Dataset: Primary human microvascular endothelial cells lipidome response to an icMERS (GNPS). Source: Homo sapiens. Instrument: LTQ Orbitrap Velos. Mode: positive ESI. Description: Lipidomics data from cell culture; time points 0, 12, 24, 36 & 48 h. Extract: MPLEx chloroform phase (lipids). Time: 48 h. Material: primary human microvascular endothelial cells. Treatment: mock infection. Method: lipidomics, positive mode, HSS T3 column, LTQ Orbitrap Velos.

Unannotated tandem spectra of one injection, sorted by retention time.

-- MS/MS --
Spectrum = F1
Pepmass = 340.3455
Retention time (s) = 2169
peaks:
213.2183 = 21
214.2720 = 23
228.2591 = 22
241.2733 = 27
242.2423 = 27
256.2699 = 33
270.2912 = 27
284.3163 = 35
303.3505 = 30
305.3815 = 452
323.3586 = 1000

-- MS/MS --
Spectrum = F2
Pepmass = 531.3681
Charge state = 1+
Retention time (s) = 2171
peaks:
307.3285 = 21
327.1565 = 21
387.3992 = 30
415.2579 = 25
419.2514 = 26
457.2961 = 53
459.3215 = 62
473.6671 = 143
475.2896 = 309
485.5325 = 50
486.3879 = 207
487.2039 = 21
488.9658 = 26
495.4453 = 62
496.3273 = 24
501.3378 = 26
503.4383 = 25
512.3699 = 77
513.4760 = 1000
514.4986 = 78

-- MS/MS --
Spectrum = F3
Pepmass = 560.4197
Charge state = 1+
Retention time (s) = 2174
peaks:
97.9301 = 249
164.9982 = 253
195.1610 = 271
257.8057 = 281
263.0213 = 271
361.1929 = 804
394.9782 = 265
405.1724 = 259
417.2510 = 1000
473.3205 = 632
489.7155 = 391
515.3206 = 293

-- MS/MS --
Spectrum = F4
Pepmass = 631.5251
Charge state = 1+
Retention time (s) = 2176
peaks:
363.2713 = 7
364.2775 = 10
365.2825 = 8
431.3351 = 27
432.3385 = 74
433.3415 = 62
462.3364 = 7
463.3404 = 10
475.3973 = 13
476.4014 = 42
477.4044 = 34
488.4023 = 7
489.4039 = 14
517.3950 = 22
518.3990 = 140
519.4015 = 179
544.4648 = 20
545.4658 = 40
557.4688 = 7
558.4771 = 7
616.5023 = 14
631.5277 = 1000

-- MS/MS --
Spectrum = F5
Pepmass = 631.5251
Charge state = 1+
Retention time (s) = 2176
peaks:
364.3115 = 26
365.3448 = 32
431.4145 = 66
432.3731 = 186
433.3833 = 115
462.3721 = 39
463.3991 = 31
476.4972 = 40
477.4261 = 42
488.4434 = 58
489.4603 = 52
517.4866 = 195
518.4689 = 951
519.4364 = 1000
543.6744 = 21
544.5258 = 109
545.5001 = 122
601.6047 = 24
613.6397 = 33

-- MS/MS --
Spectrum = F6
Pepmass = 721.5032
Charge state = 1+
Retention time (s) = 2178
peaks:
184.1492 = 136
283.2816 = 117
353.2446 = 118
424.3780 = 146
447.2642 = 137
489.3145 = 136
563.6765 = 155
573.5142 = 120
606.5121 = 135
621.5165 = 145
633.7059 = 172
645.4371 = 152
647.1576 = 210
661.5574 = 987
663.4884 = 1000
665.2787 = 215
676.5803 = 382
685.5221 = 122
686.5150 = 233
701.5256 = 306
703.5259 = 923
704.6147 = 242

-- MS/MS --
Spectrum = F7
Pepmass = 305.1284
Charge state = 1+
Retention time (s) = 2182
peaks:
249.0619 = 1000
287.3087 = 28

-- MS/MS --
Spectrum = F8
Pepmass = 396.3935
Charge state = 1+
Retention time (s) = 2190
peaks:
110.1460 = 48
123.1250 = 51
125.1458 = 53
130.1330 = 82
151.1997 = 46
154.1478 = 49
165.2075 = 48
268.3213 = 57
284.3295 = 75
298.2422 = 119
323.3803 = 158
327.3703 = 199
337.3165 = 60
338.3913 = 59
340.3113 = 57
351.4147 = 75
352.4080 = 70
354.3790 = 419
360.3969 = 213
368.4250 = 290
378.3852 = 1000
379.3828 = 171

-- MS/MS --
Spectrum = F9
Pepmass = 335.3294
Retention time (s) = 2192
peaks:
83.1073 = 60
95.0897 = 87
97.1366 = 116
109.1355 = 192
111.0942 = 121
121.1280 = 71
123.1123 = 207
125.1485 = 130
135.0920 = 47
139.1647 = 64
149.1251 = 172
151.0911 = 64
167.1201 = 281
177.1948 = 100
179.2180 = 49
191.1990 = 303
219.2350 = 44
251.2534 = 56
265.3225 = 37
291.3288 = 53
317.3170 = 1000
318.0881 = 39

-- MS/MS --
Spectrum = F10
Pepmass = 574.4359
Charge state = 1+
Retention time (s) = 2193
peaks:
227.1669 = 623
228.2597 = 257
255.2226 = 772
256.2494 = 374
427.3916 = 184
455.4083 = 69
461.5249 = 74
462.5515 = 181
473.4418 = 221
511.4481 = 96
515.4505 = 255
516.6058 = 144
517.5441 = 132
518.8388 = 732
529.3400 = 439
538.5245 = 122
539.4969 = 87
555.5799 = 210
556.5102 = 1000
557.4128 = 316
565.3473 = 256
566.0439 = 118

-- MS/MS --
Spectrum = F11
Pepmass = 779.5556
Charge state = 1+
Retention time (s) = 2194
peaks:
184.1284 = 148
227.1581 = 233
255.2573 = 218
574.1436 = 147
625.6004 = 116
628.7676 = 115
649.5284 = 131
674.4786 = 197
679.6279 = 187
681.5186 = 153
692.6534 = 126
703.7297 = 194
705.7147 = 196
716.7845 = 231
719.7759 = 227
721.6036 = 758
734.5057 = 130
744.7023 = 283
745.6743 = 151
761.6725 = 1000
762.7832 = 415
771.1915 = 301

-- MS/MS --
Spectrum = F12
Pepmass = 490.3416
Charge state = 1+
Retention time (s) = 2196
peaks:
94.0837 = 33
95.0846 = 40
109.1003 = 49
150.1548 = 31
235.2028 = 34
321.1237 = 139
322.1270 = 128
366.9623 = 38
377.1858 = 425
378.1892 = 1000
413.7842 = 31
433.2439 = 64
434.2509 = 371

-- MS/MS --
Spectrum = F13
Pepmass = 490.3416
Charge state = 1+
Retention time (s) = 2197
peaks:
123.1288 = 30
345.3534 = 22
378.2088 = 81
432.5204 = 37
433.2948 = 199
434.2386 = 1000
455.4091 = 34
472.3787 = 153
473.2949 = 238

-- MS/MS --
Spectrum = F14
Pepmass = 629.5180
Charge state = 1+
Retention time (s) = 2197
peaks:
363.2725 = 19
364.2807 = 9
431.3349 = 224
461.3326 = 28
475.3974 = 74
487.3973 = 26
500.4052 = 10
517.3951 = 422
543.4591 = 83
556.4691 = 10
557.4747 = 9
614.4960 = 19
629.5200 = 1000

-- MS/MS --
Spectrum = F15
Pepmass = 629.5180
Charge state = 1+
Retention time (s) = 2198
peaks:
364.2877 = 41
431.3724 = 157
461.3337 = 56
475.4535 = 32
487.4467 = 62
517.4347 = 1000
518.5148 = 114
543.4937 = 141
611.7805 = 38
612.5657 = 78

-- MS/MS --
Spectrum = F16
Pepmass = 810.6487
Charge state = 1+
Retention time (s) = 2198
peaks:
140.9182 = 29
184.0728 = 1000
197.0965 = 32
207.9972 = 86
214.7900 = 28
218.2056 = 23
225.1186 = 28
227.1993 = 146
247.0546 = 29
276.8675 = 30
337.0482 = 28
338.3412 = 59
361.1928 = 112
417.2546 = 51
625.5179 = 89
678.2582 = 27
678.7784 = 35
762.8900 = 29
808.9293 = 35

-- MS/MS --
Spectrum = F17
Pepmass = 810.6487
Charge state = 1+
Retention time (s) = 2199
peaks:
338.4088 = 39
361.2347 = 26
417.2359 = 121
473.2829 = 1000
625.5622 = 101
792.6819 = 36
793.6910 = 22

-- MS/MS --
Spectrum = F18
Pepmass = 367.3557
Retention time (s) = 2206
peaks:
95.0848 = 104
97.1005 = 137
107.0850 = 41
109.1006 = 258
111.1163 = 133
121.1006 = 67
123.1164 = 197
125.0958 = 86
125.1318 = 79
135.1164 = 54
137.1321 = 102
139.1113 = 42
149.1319 = 174
151.1475 = 112
163.1475 = 66
165.1632 = 46
191.1790 = 79
291.3036 = 44
309.3138 = 44
331.3344 = 67
349.3459 = 84
367.3530 = 1000

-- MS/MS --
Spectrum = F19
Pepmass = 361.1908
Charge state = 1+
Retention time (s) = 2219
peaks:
249.1604 = 30
305.1435 = 1000
306.0766 = 48

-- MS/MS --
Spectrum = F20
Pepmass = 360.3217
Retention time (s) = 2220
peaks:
249.0510 = 40
305.1201 = 1000

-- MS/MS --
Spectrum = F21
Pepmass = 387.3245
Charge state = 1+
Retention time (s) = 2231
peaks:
149.1425 = 23
163.1835 = 21
173.1609 = 97
177.1541 = 24
191.2271 = 24
201.1314 = 1000
219.0887 = 89
261.2208 = 24
303.2441 = 27
331.2065 = 80
351.4228 = 20
369.2991 = 258
370.3346 = 597

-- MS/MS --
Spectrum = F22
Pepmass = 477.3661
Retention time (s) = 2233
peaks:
109.1044 = 55
123.1279 = 50
137.0924 = 32
153.1630 = 22
179.2199 = 29
191.1600 = 28
193.2395 = 48
207.1819 = 34
293.2846 = 21
300.3373 = 74
321.2733 = 23
335.3255 = 33
349.4143 = 20
363.2521 = 20
401.4292 = 24
419.3909 = 36
420.3137 = 72
421.3364 = 225
441.4454 = 91
458.7832 = 77
459.4492 = 1000
460.4570 = 101

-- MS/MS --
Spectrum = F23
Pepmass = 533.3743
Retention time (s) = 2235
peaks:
196.2056 = 51
291.1394 = 26
379.3637 = 28
389.3319 = 24
417.3384 = 46
418.8221 = 26
419.5016 = 24
431.3661 = 45
457.4809 = 25
459.4485 = 72
461.4133 = 31
473.4454 = 533
474.3053 = 247
475.5018 = 231
476.6511 = 55
477.4325 = 109
487.5614 = 39
488.3020 = 88
497.5559 = 137
501.4839 = 27
515.4213 = 1000
516.4559 = 131

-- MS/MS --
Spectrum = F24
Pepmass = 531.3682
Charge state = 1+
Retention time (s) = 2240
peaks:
121.1161 = 40
235.1907 = 49
321.2523 = 67
355.2031 = 40
401.3297 = 50
403.4163 = 96
405.3136 = 64
419.2813 = 122
421.4156 = 56
443.3047 = 50
449.4114 = 38
457.3760 = 55
459.2914 = 81
467.3991 = 50
473.4904 = 169
475.2836 = 963
485.7873 = 307
486.5042 = 471
495.4851 = 91
501.4632 = 55
513.4838 = 1000
514.4625 = 53

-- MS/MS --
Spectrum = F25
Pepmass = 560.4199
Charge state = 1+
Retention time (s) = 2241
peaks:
292.2007 = 56
394.4023 = 66
442.3221 = 58
472.7845 = 57
473.4079 = 1000
474.4830 = 66
476.4160 = 75
497.5453 = 113
499.4781 = 125
500.5363 = 72
501.6021 = 44
502.5663 = 130
504.3483 = 189
515.3932 = 501
517.4682 = 73
518.3899 = 52
524.3646 = 68
529.7597 = 43
541.5906 = 195
542.5025 = 837
543.4424 = 318
551.9406 = 47

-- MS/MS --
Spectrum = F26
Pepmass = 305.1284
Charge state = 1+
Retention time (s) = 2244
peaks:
249.0621 = 1000
250.0325 = 22
287.2719 = 31

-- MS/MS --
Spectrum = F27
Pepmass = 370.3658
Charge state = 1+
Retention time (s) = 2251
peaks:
97.1004 = 29
111.1162 = 21
142.1219 = 21
270.3134 = 21
282.3138 = 24
284.3302 = 45
296.2937 = 29
296.3304 = 24
310.3113 = 34
310.3452 = 53
314.1864 = 190
314.3389 = 34
324.3249 = 360
325.3281 = 189
326.3397 = 24
328.3563 = 37
340.3561 = 110
352.3560 = 1000
370.3626 = 642

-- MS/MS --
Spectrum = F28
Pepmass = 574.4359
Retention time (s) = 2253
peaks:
227.2083 = 711
228.2138 = 289
229.2925 = 49
255.2448 = 1000
256.2370 = 434
399.3910 = 53
427.4188 = 68
455.3526 = 56
472.8524 = 81
473.4962 = 72
511.4021 = 68
515.4466 = 67
516.5480 = 73
518.3832 = 120
519.1718 = 151
528.4774 = 62
529.4142 = 150
539.3727 = 61
555.9482 = 263
556.6895 = 467
557.4524 = 304
565.4673 = 337

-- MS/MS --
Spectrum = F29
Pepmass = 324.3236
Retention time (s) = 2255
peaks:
97.1332 = 104
109.1495 = 40
123.1610 = 45
135.1020 = 21
139.1294 = 25
151.1579 = 30
153.1504 = 31
155.1382 = 24
156.1841 = 24
166.0811 = 28
170.1558 = 32
198.2391 = 57
226.2785 = 95
279.1223 = 1000
279.7995 = 35
288.2959 = 29
289.3022 = 36
306.3359 = 213
307.3438 = 169

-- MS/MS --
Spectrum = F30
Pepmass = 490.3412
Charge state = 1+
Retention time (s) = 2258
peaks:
100.8761 = 27
173.8468 = 30
263.1128 = 34
321.1229 = 125
322.1270 = 179
336.3616 = 40
347.2550 = 31
377.1862 = 389
378.1891 = 1000
434.2509 = 268
469.0084 = 27

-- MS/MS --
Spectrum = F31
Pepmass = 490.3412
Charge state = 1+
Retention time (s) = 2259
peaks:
377.2473 = 33
378.3302 = 64
432.1615 = 24
433.4342 = 203
434.2726 = 1000
455.4670 = 21
471.5694 = 23
472.4747 = 169
473.4653 = 130

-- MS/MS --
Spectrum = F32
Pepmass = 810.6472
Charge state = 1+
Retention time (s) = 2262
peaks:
361.2435 = 25
417.2626 = 125
473.3117 = 1000
473.9402 = 29
499.4669 = 24
625.6434 = 106
792.7465 = 33
793.7799 = 28

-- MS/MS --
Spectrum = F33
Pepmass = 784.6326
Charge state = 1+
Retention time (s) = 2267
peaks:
184.0727 = 515
305.1287 = 64
312.3229 = 27
361.1910 = 1000
417.2538 = 889
473.3149 = 245

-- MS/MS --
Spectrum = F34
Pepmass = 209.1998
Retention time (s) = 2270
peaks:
147.1454 = 33
148.9978 = 819
153.1731 = 46
163.1938 = 36
166.9928 = 446
189.0762 = 28
191.1156 = 1000

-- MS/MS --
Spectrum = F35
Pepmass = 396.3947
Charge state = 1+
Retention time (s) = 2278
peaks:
97.1300 = 46
123.1591 = 40
124.1248 = 40
130.0692 = 63
209.1127 = 42
233.2491 = 36
256.3205 = 35
298.3074 = 35
310.3446 = 50
322.3828 = 34
323.3491 = 412
336.3914 = 192
341.1882 = 54
350.3801 = 99
352.4357 = 40
354.3953 = 313
364.4179 = 61
366.3778 = 38
367.8183 = 37
378.4130 = 1000
379.4394 = 198
396.3943 = 979

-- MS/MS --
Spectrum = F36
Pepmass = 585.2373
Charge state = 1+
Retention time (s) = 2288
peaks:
211.1880 = 213
340.0349 = 135
475.3397 = 39
529.3659 = 83
566.5405 = 64
567.5948 = 211
568.2426 = 1000

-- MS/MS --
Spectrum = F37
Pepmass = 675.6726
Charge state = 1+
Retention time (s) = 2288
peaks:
138.1279 = 64
184.0727 = 1000
185.0763 = 206
186.0773 = 93
204.0550 = 55
321.3140 = 91
338.3387 = 144
342.1374 = 59
391.3612 = 58
423.0757 = 56
482.7952 = 68
521.1271 = 61
545.2753 = 92
563.2798 = 80
579.7512 = 52
619.3579 = 115
652.3005 = 57
673.3216 = 61

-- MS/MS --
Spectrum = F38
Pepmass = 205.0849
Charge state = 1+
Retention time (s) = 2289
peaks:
105.0963 = 46
123.1100 = 27
135.1591 = 165
145.0934 = 23
149.0023 = 1000
163.1318 = 158
164.1067 = 26

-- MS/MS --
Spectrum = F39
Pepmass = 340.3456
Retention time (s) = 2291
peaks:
150.1890 = 21
199.2398 = 22
227.2522 = 28
228.1991 = 24
242.2880 = 22
256.3150 = 26
269.2828 = 22
270.2735 = 40
283.3309 = 23
284.2787 = 28
303.3183 = 42
305.3188 = 479
322.3695 = 110
323.3592 = 1000

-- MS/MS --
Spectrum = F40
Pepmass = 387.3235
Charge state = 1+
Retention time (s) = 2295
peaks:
173.0581 = 41
201.1419 = 465
219.1190 = 44
331.1984 = 55
352.4272 = 11
369.3314 = 42
370.3258 = 69
387.3246 = 1000

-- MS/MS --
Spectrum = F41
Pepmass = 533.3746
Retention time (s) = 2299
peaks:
196.2040 = 39
213.1753 = 33
379.3842 = 41
417.4764 = 60
421.4261 = 39
431.4829 = 56
435.5343 = 35
459.4222 = 157
473.4783 = 1000
474.3592 = 591
475.5321 = 303
476.4087 = 28
477.3400 = 124
487.5629 = 47
488.4868 = 33
491.5206 = 30
497.4703 = 77
501.5843 = 40
514.9005 = 94
515.5508 = 873
516.5444 = 96
524.5074 = 28

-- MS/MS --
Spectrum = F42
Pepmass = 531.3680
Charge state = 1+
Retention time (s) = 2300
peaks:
195.1992 = 36
197.1493 = 36
227.1216 = 51
255.2344 = 104
283.0699 = 73
306.9044 = 78
311.2147 = 61
418.4060 = 170
419.3037 = 97
420.0487 = 71
421.3885 = 42
431.2745 = 39
459.4289 = 67
468.3819 = 75
474.3499 = 88
475.2940 = 1000
486.8974 = 130
496.3741 = 57
513.5923 = 640
514.4379 = 91
516.7762 = 62
522.6812 = 120

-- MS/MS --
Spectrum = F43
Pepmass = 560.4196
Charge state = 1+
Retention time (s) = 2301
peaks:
138.1684 = 31
363.1753 = 30
417.3510 = 33
419.1088 = 30
420.1355 = 34
449.4705 = 38
454.9171 = 50
471.4052 = 59
473.3485 = 1000
474.4387 = 51
476.3361 = 96
486.7679 = 49
490.5886 = 34
497.4431 = 46
502.3874 = 52
503.8934 = 47
504.6005 = 114
515.5142 = 211
525.4369 = 81
541.7478 = 105
542.5142 = 449
543.4720 = 128

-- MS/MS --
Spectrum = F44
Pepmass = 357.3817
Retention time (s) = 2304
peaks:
123.1230 = 63
133.1383 = 57
137.1820 = 44
161.1055 = 52
168.1863 = 34
177.2090 = 34
189.2007 = 72
203.2216 = 103
213.1351 = 97
225.1112 = 47
231.1937 = 77
245.2877 = 36
257.3005 = 68
271.2788 = 81
283.3343 = 146
295.3310 = 48
297.2778 = 76
300.3287 = 63
302.3158 = 105
312.2668 = 1000
312.9370 = 75
329.4044 = 52

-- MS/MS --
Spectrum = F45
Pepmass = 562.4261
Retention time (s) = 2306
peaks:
251.1116 = 51
329.0969 = 245
407.2760 = 51
432.3831 = 57
462.4435 = 52
467.1857 = 549
474.3257 = 60
475.3889 = 163
476.3327 = 122
484.3248 = 60
499.4597 = 61
502.4141 = 58
504.4793 = 141
505.4835 = 89
506.2980 = 152
507.2809 = 102
516.6000 = 48
517.3935 = 102
520.5438 = 53
526.4854 = 59
544.4883 = 1000
545.4265 = 222

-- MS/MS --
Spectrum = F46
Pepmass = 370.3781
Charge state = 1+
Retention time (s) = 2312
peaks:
97.1004 = 36
111.1164 = 25
114.0913 = 38
277.0261 = 33
284.3314 = 64
298.3094 = 20
299.1631 = 36
310.3092 = 50
310.3457 = 62
314.1863 = 574
322.3471 = 24
324.3246 = 71
325.3277 = 133
326.3412 = 32
328.3562 = 85
340.3561 = 86
342.2987 = 70
342.3728 = 44
352.3561 = 1000
355.2245 = 42

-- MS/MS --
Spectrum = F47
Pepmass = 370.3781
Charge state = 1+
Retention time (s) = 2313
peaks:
310.3540 = 45
314.2003 = 406
315.1721 = 55
325.3616 = 59
326.2728 = 21
328.4049 = 36
340.3802 = 33
342.3836 = 120
343.4163 = 22
352.4007 = 1000
353.3300 = 108
355.1816 = 31

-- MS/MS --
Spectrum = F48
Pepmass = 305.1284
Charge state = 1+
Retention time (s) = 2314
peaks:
137.1629 = 22
151.1217 = 28
249.0700 = 1000
250.1243 = 51
287.2445 = 100

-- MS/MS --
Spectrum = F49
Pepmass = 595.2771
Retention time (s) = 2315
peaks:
239.2257 = 265
321.9996 = 217
535.4320 = 21
539.3124 = 184
576.7993 = 76
578.1617 = 1000

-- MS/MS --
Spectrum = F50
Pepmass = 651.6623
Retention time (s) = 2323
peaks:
312.2801 = 80
313.3525 = 151
314.3797 = 69
539.2719 = 105
540.2617 = 37
595.3209 = 1000
596.3262 = 309
633.6152 = 28

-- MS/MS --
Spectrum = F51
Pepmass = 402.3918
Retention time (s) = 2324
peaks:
71.0161 = 87
99.1111 = 142
109.0540 = 75
113.1033 = 87
115.0645 = 1000
127.0790 = 64
129.1233 = 96
137.1189 = 82
155.2014 = 92
169.2167 = 70
191.1329 = 164
192.1292 = 198
205.2613 = 68
248.1746 = 72
283.2944 = 136
310.3391 = 75
339.1994 = 106
347.3132 = 79
366.2622 = 96
367.2751 = 70
384.4361 = 570
385.2345 = 339

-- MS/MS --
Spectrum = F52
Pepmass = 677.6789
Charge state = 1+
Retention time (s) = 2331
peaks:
105.9886 = 49
105.9931 = 44
109.9169 = 51
184.0724 = 1000
185.0750 = 111
201.0914 = 99
380.9574 = 66
395.2668 = 728
497.3291 = 55
498.9929 = 61
533.8400 = 52
555.1070 = 59
603.8215 = 56
639.7748 = 61

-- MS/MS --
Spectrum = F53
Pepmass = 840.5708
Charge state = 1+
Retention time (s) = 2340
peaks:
184.1063 = 43
207.9343 = 23
369.2314 = 81
457.4480 = 32
505.2650 = 74
655.5995 = 535
660.4399 = 23
700.5685 = 55
729.1537 = 54
740.4464 = 21
781.6635 = 21
785.4480 = 418
804.7200 = 120
805.5660 = 30
806.7192 = 353
822.5847 = 1000
823.5627 = 81
824.4208 = 21

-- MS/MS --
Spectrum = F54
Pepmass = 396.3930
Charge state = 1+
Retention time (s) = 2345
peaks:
97.0963 = 33
124.1373 = 25
130.0579 = 154
137.1497 = 32
178.2234 = 35
249.1890 = 29
298.3402 = 43
323.3607 = 425
327.2282 = 31
341.3888 = 87
350.3116 = 148
351.4161 = 72
352.4324 = 43
354.3978 = 224
355.4148 = 30
360.4174 = 138
361.4192 = 28
364.4384 = 79
365.4204 = 31
368.4212 = 232
369.4038 = 27
378.4363 = 1000

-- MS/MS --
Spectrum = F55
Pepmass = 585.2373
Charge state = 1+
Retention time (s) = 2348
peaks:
211.1427 = 215
339.9813 = 116
565.9827 = 21
566.9175 = 45
568.1082 = 1000

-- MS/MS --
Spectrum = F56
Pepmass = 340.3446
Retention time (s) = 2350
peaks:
150.1418 = 20
178.2241 = 19
227.2574 = 20
241.2284 = 24
242.2710 = 20
270.3021 = 30
284.2832 = 70
303.3034 = 25
304.3469 = 78
305.3185 = 384
322.3896 = 130
323.3457 = 836
340.3425 = 1000

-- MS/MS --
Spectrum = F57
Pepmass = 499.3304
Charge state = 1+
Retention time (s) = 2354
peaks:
387.2066 = 179
443.2690 = 1000
499.3313 = 156

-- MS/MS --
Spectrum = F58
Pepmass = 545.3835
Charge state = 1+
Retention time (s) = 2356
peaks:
123.1506 = 20
405.4722 = 22
415.3328 = 24
419.5000 = 20
432.5099 = 68
433.4000 = 85
471.3522 = 107
485.5536 = 24
487.5554 = 64
488.4596 = 334
489.3346 = 1000
490.0285 = 46
496.0590 = 21
499.4240 = 115
500.4488 = 991
509.6163 = 34
526.4825 = 60
527.4766 = 541
528.3892 = 61

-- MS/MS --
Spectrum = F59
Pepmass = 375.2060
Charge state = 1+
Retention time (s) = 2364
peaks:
109.1120 = 36
123.1167 = 50
135.0776 = 25
165.1963 = 41
179.1903 = 24
189.2387 = 23
207.1368 = 24
263.1650 = 25
293.3018 = 41
319.1821 = 1000
320.2166 = 134
357.3493 = 148
358.3221 = 47

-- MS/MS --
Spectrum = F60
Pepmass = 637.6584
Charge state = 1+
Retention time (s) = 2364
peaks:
135.0796 = 77
144.1195 = 51
162.8825 = 58
163.0746 = 286
179.1055 = 151
212.2298 = 57
273.0775 = 50
277.8307 = 55
299.6732 = 55
363.1701 = 226
393.0847 = 120
401.1906 = 100
402.1889 = 196
403.1910 = 232
407.4330 = 65
458.2519 = 208
459.2536 = 315
476.8134 = 62
507.2629 = 73
525.1985 = 400
563.3270 = 121
581.2428 = 1000

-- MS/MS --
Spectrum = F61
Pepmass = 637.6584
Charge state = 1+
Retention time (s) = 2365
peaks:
312.2838 = 159
326.3569 = 1000
458.3382 = 35
459.3458 = 25
525.2701 = 33
563.5187 = 60
580.5229 = 83
581.3144 = 931
582.3724 = 231
619.4573 = 171
620.5149 = 33
628.9467 = 36
629.5590 = 20

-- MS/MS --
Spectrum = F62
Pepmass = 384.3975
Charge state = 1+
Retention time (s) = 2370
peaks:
298.3102 = 27
323.3295 = 1000
328.3550 = 52
338.3770 = 42
366.3715 = 106

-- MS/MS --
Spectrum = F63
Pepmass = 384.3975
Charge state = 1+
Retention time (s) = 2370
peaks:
323.3957 = 1000
328.3490 = 60
366.4295 = 331
367.3618 = 179
